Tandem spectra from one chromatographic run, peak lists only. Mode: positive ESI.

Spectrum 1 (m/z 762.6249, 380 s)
strong (>30%): 762.6154 577.5192
medium (5-30%): 719.4578 621.4851 184.0732

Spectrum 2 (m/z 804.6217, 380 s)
strong (>30%): 746.5715
medium (5-30%): 804.6176 184.0726
weak (<5%): 649.5107

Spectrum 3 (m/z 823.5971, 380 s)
strong (>30%): 823.6050
medium (5-30%): 599.4998 184.0724
weak (<5%): 766.5333 765.6040 741.5421 722.5124 683.5564 638.5635 418.2621 313.2767 185.0755

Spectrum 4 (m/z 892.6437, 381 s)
strong (>30%): 892.6429 834.6014
medium (5-30%): 184.0726

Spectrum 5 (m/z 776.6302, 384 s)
strong (>30%): 718.5718 591.5346
medium (5-30%): 635.5463 577.5167 184.0740

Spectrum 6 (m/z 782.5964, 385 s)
strong (>30%): 641.5704 184.0730
weak (<5%): 627.5462 627.5096

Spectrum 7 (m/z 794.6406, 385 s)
strong (>30%): 736.5750 653.5410 184.0724
medium (5-30%): 735.5746 652.5348 651.5399 185.0761

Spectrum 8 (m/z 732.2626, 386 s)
strong (>30%): 185.0753 184.0721
medium (5-30%): 714.5967
weak (<5%): 730.2664 124.9990

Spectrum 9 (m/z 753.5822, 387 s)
strong (>30%): 750.6203 734.5692 694.5140 581.5440 570.5227 478.3293 186.0771 185.0750 184.0729
medium (5-30%): 735.5759 625.4249 612.5081 551.5046 479.3339

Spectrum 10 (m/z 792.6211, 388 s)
strong (>30%): 651.5329
medium (5-30%): 734.5688 607.5562 184.0728
weak (<5%): 652.5416 606.5524

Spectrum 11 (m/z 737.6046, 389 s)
strong (>30%): 186.0777 185.0765 184.0733
medium (5-30%): 187.0798
weak (<5%): 735.2219

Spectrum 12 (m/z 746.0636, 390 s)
strong (>30%): 184.0735
medium (5-30%): 735.5731 734.5711 584.5616 186.0777 185.0764
weak (<5%): 603.5338

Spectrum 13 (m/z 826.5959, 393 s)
strong (>30%): 685.5743 627.5337 184.0726
medium (5-30%): 768.5914 766.5823 641.5497
weak (<5%): 768.5596 341.3017 313.2486 201.1617

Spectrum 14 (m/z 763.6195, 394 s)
strong (>30%): 186.0776 185.0762 184.0731
medium (5-30%): 761.1525 578.5180 187.0802
weak (<5%): 124.9998

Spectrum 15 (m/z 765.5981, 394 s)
strong (>30%): 765.6007 580.5370
medium (5-30%): 625.5189 186.0777 184.0727
weak (<5%): 579.5375 187.0809 185.0767

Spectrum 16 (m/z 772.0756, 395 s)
strong (>30%): 761.5851 760.5822 184.0728
medium (5-30%): 772.0770 762.5881 724.4957 723.4940 600.4980 599.5016 185.0756
weak (<5%): 578.5253 577.5172

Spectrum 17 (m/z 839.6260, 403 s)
strong (>30%): 839.6173 655.5636 654.5529
medium (5-30%): 653.5521 184.0737
weak (<5%): 752.5462 185.0752

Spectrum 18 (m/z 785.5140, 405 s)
strong (>30%): 644.5891 184.0733
medium (5-30%): 643.5831 600.5044 185.0772

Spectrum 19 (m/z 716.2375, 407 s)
strong (>30%): 575.5054
medium (5-30%): 337.2694 184.0748
weak (<5%): 681.5501 601.5217

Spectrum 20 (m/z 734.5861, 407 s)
strong (>30%): 734.5786 593.5732
medium (5-30%): 184.0731

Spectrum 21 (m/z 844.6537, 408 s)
strong (>30%): 786.6005
medium (5-30%): 844.6451 703.5684 184.0729
weak (<5%): 787.6025

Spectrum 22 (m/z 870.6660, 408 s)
strong (>30%): 870.6586 812.6144
medium (5-30%): 184.0728

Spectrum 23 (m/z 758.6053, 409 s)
strong (>30%): 758.5964
medium (5-30%): 603.5327 184.0725
weak (<5%): 617.5388 577.5151

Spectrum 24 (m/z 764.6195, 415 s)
strong (>30%): 623.5359 579.5331 387.2893 378.2766
medium (5-30%): 510.2960 404.2911 361.2740 184.0726
weak (<5%): 746.5468 293.2828 280.2990

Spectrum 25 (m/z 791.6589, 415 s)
strong (>30%): 606.5521
medium (5-30%): 748.4949 651.5330 650.5156 605.5491
weak (<5%): 184.0726

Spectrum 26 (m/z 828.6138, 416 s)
strong (>30%): 770.5929 687.5925 643.5688 629.5397 604.5371 184.0734
medium (5-30%): 810.6895 770.5365 769.5524 727.5401 628.5421 603.5408
weak (<5%): 768.5754 315.2717

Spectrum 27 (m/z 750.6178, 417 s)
strong (>30%): 609.5240 392.2923 390.2775 387.2884 364.2605 361.2742 359.2589 186.0782 185.0756 184.0729
medium (5-30%): 732.5327 510.2964 482.2686 187.0809

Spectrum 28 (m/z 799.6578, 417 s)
strong (>30%): 799.6495
medium (5-30%): 658.5701 185.0762 184.0733
weak (<5%): 657.5687 656.5626 614.5493 186.0769

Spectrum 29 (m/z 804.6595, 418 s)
strong (>30%): 746.6051
medium (5-30%): 804.6561 184.0732

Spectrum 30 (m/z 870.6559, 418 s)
strong (>30%): 870.6586
medium (5-30%): 812.6149 685.5990 184.0727
weak (<5%): 769.5575 729.5792 628.5237

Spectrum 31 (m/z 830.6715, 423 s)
strong (>30%): 772.6223
medium (5-30%): 830.6762 184.0737

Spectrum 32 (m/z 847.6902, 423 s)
strong (>30%): 789.6164 184.0731
medium (5-30%): 788.6238 762.6024
weak (<5%): 764.6028 706.5864

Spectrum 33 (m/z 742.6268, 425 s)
strong (>30%): 724.6039 562.5513
medium (5-30%): 627.5179 601.5562 601.5281 601.5030 544.5330 379.3097 378.3146 377.3036 365.3022 365.2606 364.2918 264.2701

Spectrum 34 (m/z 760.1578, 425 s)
strong (>30%): 184.0731
medium (5-30%): 185.0760
weak (<5%): 742.6273 619.5566

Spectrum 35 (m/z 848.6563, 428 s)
strong (>30%): 848.6551 790.6220
medium (5-30%): 789.6165 184.0730

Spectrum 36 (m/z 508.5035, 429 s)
strong (>30%): 490.4978 252.2681
medium (5-30%): 508.5080

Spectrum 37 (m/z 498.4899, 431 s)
strong (>30%): 498.4885
medium (5-30%): 372.9823 269.2468 256.2657
weak (<5%): 481.4529 481.4398 463.3987 413.4047 344.9390

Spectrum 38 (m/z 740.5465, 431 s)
strong (>30%): 740.5548
medium (5-30%): 599.5338 378.2754 377.3045 364.2623 363.2903
weak (<5%): 722.5643 722.5282 625.5190 599.4918 486.2875 313.2760 279.2693 271.2353

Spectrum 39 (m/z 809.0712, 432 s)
strong (>30%): 668.5721 667.5684
medium (5-30%): 809.0739 750.5745 624.5072 184.0726
weak (<5%): 752.5565 750.5491 722.5377 625.5486 611.5422 580.5349 392.2862

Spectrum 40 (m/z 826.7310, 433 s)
strong (>30%): 664.6225 646.6129 184.0725
medium (5-30%): 808.6665 766.4976 753.5661 665.6200
weak (<5%): 767.5173 767.4926 685.5888 641.5538 282.2795 264.2715

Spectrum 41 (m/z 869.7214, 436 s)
strong (>30%): 811.6680
medium (5-30%): 869.7169 684.5986 184.0726

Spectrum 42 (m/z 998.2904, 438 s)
strong (>30%): 998.2827
medium (5-30%): 963.2512 503.1098 445.1206 429.0904 371.1010 355.0689 341.0185
weak (<5%): 519.1448 415.0388 297.0843 281.0518 266.9965 221.0842

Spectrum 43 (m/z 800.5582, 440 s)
strong (>30%): 184.0728
medium (5-30%): 798.1102 782.6603 185.0760
weak (<5%): 124.9998

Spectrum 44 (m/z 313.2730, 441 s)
strong (>30%): 313.2736 149.0229 91.0554
medium (5-30%): 205.0852
weak (<5%): 239.2327 239.0701 121.1048 121.0271 109.0998 95.0892 85.1028 81.0733 71.0872 69.0741

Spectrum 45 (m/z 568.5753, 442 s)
strong (>30%): 550.5465
medium (5-30%): 532.5325 266.2758 265.2717 264.2669
weak (<5%): 314.2778 312.2617 283.2831 59.0629

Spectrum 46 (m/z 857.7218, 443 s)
strong (>30%): 799.6605
medium (5-30%): 798.6081 716.6215 184.0726
weak (<5%): 672.6134 632.5677

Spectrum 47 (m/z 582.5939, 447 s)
strong (>30%): 582.5919
medium (5-30%): 564.5867 59.0631
weak (<5%): 547.4775 533.4899 524.5500 524.5182 520.5103 506.5265 311.2552 309.2769 300.2893 280.3171 268.3247

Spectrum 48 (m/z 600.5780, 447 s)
strong (>30%): 600.5761 565.5419 329.3278 311.2574
medium (5-30%): 583.5576 327.3124 313.2739
weak (<5%): 583.5318

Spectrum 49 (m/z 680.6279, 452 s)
strong (>30%): 663.4527 607.3910
medium (5-30%): 551.3287 495.2658 439.2047

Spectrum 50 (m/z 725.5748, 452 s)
strong (>30%): 665.4579
medium (5-30%): 666.4782 664.4582 609.4106 609.3843 553.3384 552.3276 496.2796 441.2040 365.2603 362.2737 361.2723 59.0622
weak (<5%): 497.2596

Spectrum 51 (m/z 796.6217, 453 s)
strong (>30%): 796.6119
medium (5-30%): 778.6534 737.5463 655.5641 616.5955
weak (<5%): 787.6875 737.6003 634.5994 613.5702 613.5519 598.5795 591.5824 264.2676 184.0717

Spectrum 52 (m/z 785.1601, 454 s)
strong (>30%): 644.5740 644.5418 623.6146 605.6063 393.3121 391.3041 184.0709 123.0950
medium (5-30%): 605.6362 600.5168 393.2953 392.3274 314.2804 284.2906

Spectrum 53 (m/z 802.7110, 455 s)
strong (>30%): 759.5261 640.6232 622.6124 184.0728
medium (5-30%): 661.5576
weak (<5%): 604.6216 491.2572 282.2841 185.0770 164.0084

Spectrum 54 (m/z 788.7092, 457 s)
strong (>30%): 185.0755 184.0725
medium (5-30%): 786.1515 770.6600 124.9999

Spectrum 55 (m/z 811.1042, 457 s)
strong (>30%): 787.6671 776.5867 752.5823 751.5749 628.5850 627.5886 184.0732
medium (5-30%): 793.6594 750.5742 670.5649 652.5947 631.6205 630.6234 626.5796

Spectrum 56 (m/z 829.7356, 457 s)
strong (>30%): 829.7352
medium (5-30%): 667.6396 184.0730
weak (<5%): 811.7319 769.5259 666.6407 649.6274

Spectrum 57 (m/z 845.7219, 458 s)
strong (>30%): 787.6674
medium (5-30%): 845.7202 184.0735

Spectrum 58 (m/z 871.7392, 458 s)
strong (>30%): 813.6827
medium (5-30%): 871.7369 184.0727
weak (<5%): 814.6818

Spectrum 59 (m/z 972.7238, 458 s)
strong (>30%): 972.7307 954.7170 630.6159
medium (5-30%): 648.6269 612.6046 264.2675
weak (<5%): 955.7282 792.6755

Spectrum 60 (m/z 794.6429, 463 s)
strong (>30%): 653.5722 417.3362 378.2774
medium (5-30%): 735.6075 540.3372 406.3095 389.3015 184.0730
weak (<5%): 736.5856 132.1381

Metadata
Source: Mus musculus
Genotype: wild type
Treatment: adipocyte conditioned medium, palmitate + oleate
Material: macrophages
Method: QTOF positive mode
Dataset: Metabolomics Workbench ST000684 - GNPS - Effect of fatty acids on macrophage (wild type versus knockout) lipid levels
